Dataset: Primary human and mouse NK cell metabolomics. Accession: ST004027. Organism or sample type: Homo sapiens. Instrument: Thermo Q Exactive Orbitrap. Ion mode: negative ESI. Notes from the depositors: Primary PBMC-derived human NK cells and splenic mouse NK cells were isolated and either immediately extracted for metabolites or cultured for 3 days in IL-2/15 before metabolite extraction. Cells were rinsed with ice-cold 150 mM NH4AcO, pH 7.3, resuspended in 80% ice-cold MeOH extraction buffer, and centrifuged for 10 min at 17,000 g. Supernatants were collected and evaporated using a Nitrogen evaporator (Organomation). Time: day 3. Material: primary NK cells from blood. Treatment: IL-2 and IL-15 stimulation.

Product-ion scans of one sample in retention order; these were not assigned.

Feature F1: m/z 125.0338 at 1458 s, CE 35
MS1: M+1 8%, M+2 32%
mz,intensity
50.043,10
125.034,100

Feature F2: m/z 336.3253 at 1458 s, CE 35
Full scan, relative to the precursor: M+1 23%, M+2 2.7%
mz,intensity
51.467,1
58.028,6
121.387,2
135.033,2
143.764,2
145.550,2
149.440,2
336.326,100

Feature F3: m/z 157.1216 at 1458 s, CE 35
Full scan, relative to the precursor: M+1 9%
mz,intensity
113.059,12
113.078,2
130.040,3
157.122,100

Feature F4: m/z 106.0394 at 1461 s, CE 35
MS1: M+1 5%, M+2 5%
mz,intensity
64.018,8
65.013,12
78.906,2
106.039,100

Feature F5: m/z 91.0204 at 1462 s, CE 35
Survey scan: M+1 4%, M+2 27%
mz,intensity
74.989,100
75.961,8
91.020,19

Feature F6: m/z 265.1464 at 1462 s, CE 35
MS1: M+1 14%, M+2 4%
mz,intensity
51.199,3
54.297,3
61.764,3
62.392,3
62.669,3
66.165,3
71.229,3
91.167,6
96.958,67
108.520,4
202.680,4
213.087,4
265.147,100

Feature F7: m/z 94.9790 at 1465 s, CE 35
mz,intensity
76.968,100
94.979,49

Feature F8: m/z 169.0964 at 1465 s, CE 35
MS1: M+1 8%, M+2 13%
mz,intensity
50.925,2
68.012,3
71.012,3
125.096,5
140.070,3
149.894,2
169.097,100

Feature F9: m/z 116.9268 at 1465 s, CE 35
mz,intensity
73.028,9
99.924,21
116.927,100

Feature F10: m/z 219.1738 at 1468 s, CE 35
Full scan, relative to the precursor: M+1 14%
mz,intensity
92.496,1
101.042,1
126.582,1
219.174,100

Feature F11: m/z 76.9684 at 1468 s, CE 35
mz,intensity
59.966,1
76.968,100

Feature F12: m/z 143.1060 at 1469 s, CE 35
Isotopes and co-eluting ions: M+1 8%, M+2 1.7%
mz,intensity
99.044,24
143.106,100

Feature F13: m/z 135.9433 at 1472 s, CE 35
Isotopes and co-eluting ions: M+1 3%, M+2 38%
mz,intensity
109.940,100
135.943,67

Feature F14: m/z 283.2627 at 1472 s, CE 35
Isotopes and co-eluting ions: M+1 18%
mz,intensity
282.905,1
283.263,100

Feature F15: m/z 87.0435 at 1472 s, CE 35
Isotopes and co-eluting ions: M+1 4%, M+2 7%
mz,intensity
52.943,2
53.950,2
55.048,2
58.935,2
59.994,2
62.003,2
63.053,2
64.045,3
65.085,2
67.072,2
69.975,2
70.951,2
76.038,2
82.943,3
87.043,100

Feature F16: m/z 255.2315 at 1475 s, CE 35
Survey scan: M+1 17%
mz,intensity
96.869,1
166.053,1
255.232,100

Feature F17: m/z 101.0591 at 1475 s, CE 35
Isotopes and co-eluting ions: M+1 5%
mz,intensity
51.351,1
54.208,1
57.218,1
83.265,2
90.161,1
101.059,100

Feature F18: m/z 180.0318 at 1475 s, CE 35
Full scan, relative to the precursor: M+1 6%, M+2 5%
mz,intensity
55.976,3
56.944,3
58.028,3
79.956,31
80.963,11
180.032,100

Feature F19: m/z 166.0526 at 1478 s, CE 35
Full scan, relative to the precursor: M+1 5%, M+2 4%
mz,intensity
79.956,34
80.963,3
166.053,100

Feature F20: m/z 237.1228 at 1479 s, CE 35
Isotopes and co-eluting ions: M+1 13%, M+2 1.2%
mz,intensity
55.910,1
57.893,1
132.112,1
150.007,1
153.046,1
193.133,16
237.123,100

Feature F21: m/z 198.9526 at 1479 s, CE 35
mz,intensity
88.010,9
114.948,12
118.038,8
128.996,13
137.095,10
155.070,12
180.942,19
198.953,100

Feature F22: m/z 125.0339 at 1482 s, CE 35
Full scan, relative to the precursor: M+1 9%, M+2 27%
mz,intensity
80.024,16
125.034,100

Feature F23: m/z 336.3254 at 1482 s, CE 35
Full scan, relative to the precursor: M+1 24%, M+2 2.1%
mz,intensity
56.995,1
58.028,5
113.847,2
215.883,2
222.036,2
264.041,2
285.860,2
336.326,100

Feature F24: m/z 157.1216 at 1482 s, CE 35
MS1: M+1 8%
mz,intensity
57.995,1
113.059,13
113.095,2
118.062,2
129.054,2
130.040,2
131.839,2
157.122,100

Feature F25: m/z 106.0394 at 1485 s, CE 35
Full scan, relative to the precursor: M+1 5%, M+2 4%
mz,intensity
50.076,1
64.018,10
65.013,12
66.043,2
68.963,2
83.089,2
106.039,100

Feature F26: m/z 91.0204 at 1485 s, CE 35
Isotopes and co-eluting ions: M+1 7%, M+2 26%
mz,intensity
59.966,2
74.989,100
75.961,9
91.020,21

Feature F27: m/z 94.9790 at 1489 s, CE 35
mz,intensity
76.968,100
94.979,51

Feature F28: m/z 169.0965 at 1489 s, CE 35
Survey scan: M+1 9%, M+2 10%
mz,intensity
57.994,2
71.012,7
125.095,5
169.097,100

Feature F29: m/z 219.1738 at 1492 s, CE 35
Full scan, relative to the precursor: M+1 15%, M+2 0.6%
mz,intensity
52.031,1
87.113,1
97.977,1
201.224,1
219.174,100

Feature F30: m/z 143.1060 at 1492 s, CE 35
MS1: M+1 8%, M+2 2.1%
mz,intensity
53.074,4
99.043,38
99.080,6
143.106,100
